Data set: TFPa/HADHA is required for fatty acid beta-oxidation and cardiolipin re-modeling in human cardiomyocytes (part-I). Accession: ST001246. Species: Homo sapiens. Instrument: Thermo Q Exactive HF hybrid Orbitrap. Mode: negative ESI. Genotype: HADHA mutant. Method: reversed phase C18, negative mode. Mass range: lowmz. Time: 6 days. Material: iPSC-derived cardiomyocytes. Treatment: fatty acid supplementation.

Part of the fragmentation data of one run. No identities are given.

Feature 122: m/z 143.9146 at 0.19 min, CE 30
99.9246:100; 143.9148:13

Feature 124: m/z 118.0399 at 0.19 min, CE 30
91.0287:24; 100.9248:72; 118.0401:100

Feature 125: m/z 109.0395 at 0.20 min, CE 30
73.9405:11; 82.0286:17; 109.0399:100

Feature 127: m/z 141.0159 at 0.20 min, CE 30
86.0392:27; 101.9099:25; 113.7332:25; 137.2198:27; 141.0195:100

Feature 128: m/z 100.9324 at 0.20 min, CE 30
88.0211:4; 100.9326:100

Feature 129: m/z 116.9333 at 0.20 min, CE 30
90.0080:7; 99.9246:100

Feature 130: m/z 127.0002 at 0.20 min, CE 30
73.9782:89; 95.1164:89; 122.0805:100

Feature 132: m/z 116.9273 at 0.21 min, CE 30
90.0083:1; 99.9245:23; 116.9268:100

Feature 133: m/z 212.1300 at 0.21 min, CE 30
92.0493:31; 136.0428:23; 141.0005:32; 146.0966:44; 148.1122:100; 156.0113:21

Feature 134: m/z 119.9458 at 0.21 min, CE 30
99.9245:100

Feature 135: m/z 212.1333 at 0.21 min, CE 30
92.0493:29; 136.0426:20; 141.0006:31; 146.0965:40; 148.1122:100; 156.0115:21

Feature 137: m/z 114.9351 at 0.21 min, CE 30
97.9300:1; 101.9604:1; 114.9350:100

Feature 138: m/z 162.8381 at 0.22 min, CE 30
125.8986:4; 162.8383:100

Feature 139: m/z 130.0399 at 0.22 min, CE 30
89.0136:20; 107.0063:13; 130.0405:100

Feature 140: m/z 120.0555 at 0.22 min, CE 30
118.9407:5; 119.9231:9; 120.0192:7; 120.0556:100

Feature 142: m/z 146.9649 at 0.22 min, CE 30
84.0325:100; 93.4650:86; 131.5640:90

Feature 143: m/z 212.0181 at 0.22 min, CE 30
92.0493:25; 136.0426:24; 141.0005:35; 146.0964:50; 148.1121:100; 156.0115:25

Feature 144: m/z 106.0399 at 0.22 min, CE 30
106.0399:100

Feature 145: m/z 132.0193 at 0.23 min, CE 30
70.0217:53; 77.0134:100; 91.0290:87

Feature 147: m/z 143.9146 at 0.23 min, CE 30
99.9246:100; 143.9150:11

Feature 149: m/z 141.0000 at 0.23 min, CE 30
75.2632:90; 95.9502:100

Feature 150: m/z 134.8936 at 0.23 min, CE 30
104.8066:1; 134.8936:100

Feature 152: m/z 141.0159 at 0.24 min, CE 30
72.4524:24; 132.5186:29; 141.0197:100

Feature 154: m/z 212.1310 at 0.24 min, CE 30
92.0494:32; 136.0427:22; 141.0006:34; 146.0966:45; 148.1122:100; 156.0116:20

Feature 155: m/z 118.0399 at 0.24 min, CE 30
91.0287:38; 100.9247:58; 118.0398:100

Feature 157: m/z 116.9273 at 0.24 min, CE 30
90.0079:2; 99.9246:24; 116.9268:100

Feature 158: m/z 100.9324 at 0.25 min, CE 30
99.9247:72; 100.9248:40; 100.9325:100; 100.9667:5

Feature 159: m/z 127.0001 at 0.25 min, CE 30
85.6370:72; 110.4564:100

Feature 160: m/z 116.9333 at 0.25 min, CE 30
90.0082:3; 99.9246:100

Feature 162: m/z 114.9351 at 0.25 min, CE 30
97.9301:2; 114.9350:100

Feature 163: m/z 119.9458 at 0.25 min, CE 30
99.9248:100

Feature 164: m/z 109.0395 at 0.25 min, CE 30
82.0283:20; 109.0395:100

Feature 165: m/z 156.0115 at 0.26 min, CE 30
78.9721:2; 79.9799:2; 92.0494:41; 129.0448:2; 156.0116:100

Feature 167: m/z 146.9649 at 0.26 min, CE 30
80.6057:94; 113.9884:100

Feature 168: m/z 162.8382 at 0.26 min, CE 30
116.9192:1; 125.8978:1; 127.8963:1; 162.8382:100

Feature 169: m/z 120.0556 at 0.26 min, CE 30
85.7298:6; 120.0555:100

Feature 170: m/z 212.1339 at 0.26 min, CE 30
92.0493:26; 134.0272:6; 136.0427:20; 141.0005:30; 146.0966:44; 148.1122:100; 156.0114:19

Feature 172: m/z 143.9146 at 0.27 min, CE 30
99.9246:100; 143.9143:12

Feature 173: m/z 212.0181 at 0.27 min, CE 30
92.0494:30; 134.0269:5; 136.0426:22; 141.0004:27; 146.0965:41; 148.1122:100; 156.0115:21

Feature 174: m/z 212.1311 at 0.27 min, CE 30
92.0494:28; 136.0428:22; 141.0005:32; 146.0966:42; 148.1121:100; 156.0115:18

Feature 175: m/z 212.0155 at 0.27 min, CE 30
92.0493:26; 134.0273:5; 136.0427:19; 141.0005:29; 146.0966:45; 148.1122:100; 156.0116:18

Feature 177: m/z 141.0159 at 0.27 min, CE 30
86.3608:88; 133.2723:100

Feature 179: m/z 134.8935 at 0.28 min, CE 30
99.9247:2; 120.0499:1; 134.8936:100

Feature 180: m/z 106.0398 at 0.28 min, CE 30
90.0085:4; 106.0399:100

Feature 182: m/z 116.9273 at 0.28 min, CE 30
90.0084:2; 99.9246:23; 116.9270:100

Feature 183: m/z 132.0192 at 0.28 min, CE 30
77.0130:100; 78.0412:22; 105.0442:27

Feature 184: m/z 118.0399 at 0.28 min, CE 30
91.0288:51; 100.9245:60; 109.0712:12; 118.0397:100

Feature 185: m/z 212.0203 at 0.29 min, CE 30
92.0493:31; 136.0424:24; 141.0005:30; 146.0965:50; 148.1122:100; 156.0116:22

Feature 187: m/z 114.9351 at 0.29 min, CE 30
97.9301:2; 104.6700:1; 114.9350:100

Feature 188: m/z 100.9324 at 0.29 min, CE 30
71.7069:3; 100.9324:100

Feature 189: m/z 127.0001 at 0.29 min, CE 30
99.0898:100

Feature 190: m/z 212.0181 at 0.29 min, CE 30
92.0493:29; 136.0426:23; 141.0005:34; 146.0965:43; 148.1122:100; 156.0115:23; 212.0143:6

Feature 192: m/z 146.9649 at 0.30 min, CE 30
73.0822:89; 73.9733:73; 74.9647:67; 78.1111:85; 80.0975:81; 82.0200:100; 86.9352:79; 93.9158:87; 98.0326:93; 103.8927:81; 107.9181:69; 132.0877:87; 142.8170:83

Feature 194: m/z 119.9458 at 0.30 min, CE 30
71.0567:79; 92.0246:100

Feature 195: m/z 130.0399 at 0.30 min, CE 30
73.0259:13; 85.9452:13; 89.0135:17; 130.0398:100

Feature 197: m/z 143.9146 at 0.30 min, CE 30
99.9246:100; 143.9150:11

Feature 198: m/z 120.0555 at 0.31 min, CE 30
79.0285:7; 120.0555:100

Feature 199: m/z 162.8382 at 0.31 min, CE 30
73.8798:1; 125.8985:2; 127.8960:1; 162.8382:100

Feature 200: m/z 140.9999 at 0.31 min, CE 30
76.6545:100; 81.7935:77; 111.8200:74; 133.6693:77

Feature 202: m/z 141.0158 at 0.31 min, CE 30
73.1632:100; 73.9770:88; 84.2688:92

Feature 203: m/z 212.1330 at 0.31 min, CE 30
92.0494:32; 134.0270:6; 136.0426:22; 141.0004:30; 146.0965:46; 148.1122:100; 156.0115:21

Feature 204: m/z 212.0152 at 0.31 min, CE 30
92.0493:29; 134.0271:5; 136.0426:21; 141.0005:31; 146.0966:48; 148.1122:100; 156.0114:22; 212.0120:7

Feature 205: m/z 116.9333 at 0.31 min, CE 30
90.0084:7; 99.9246:100
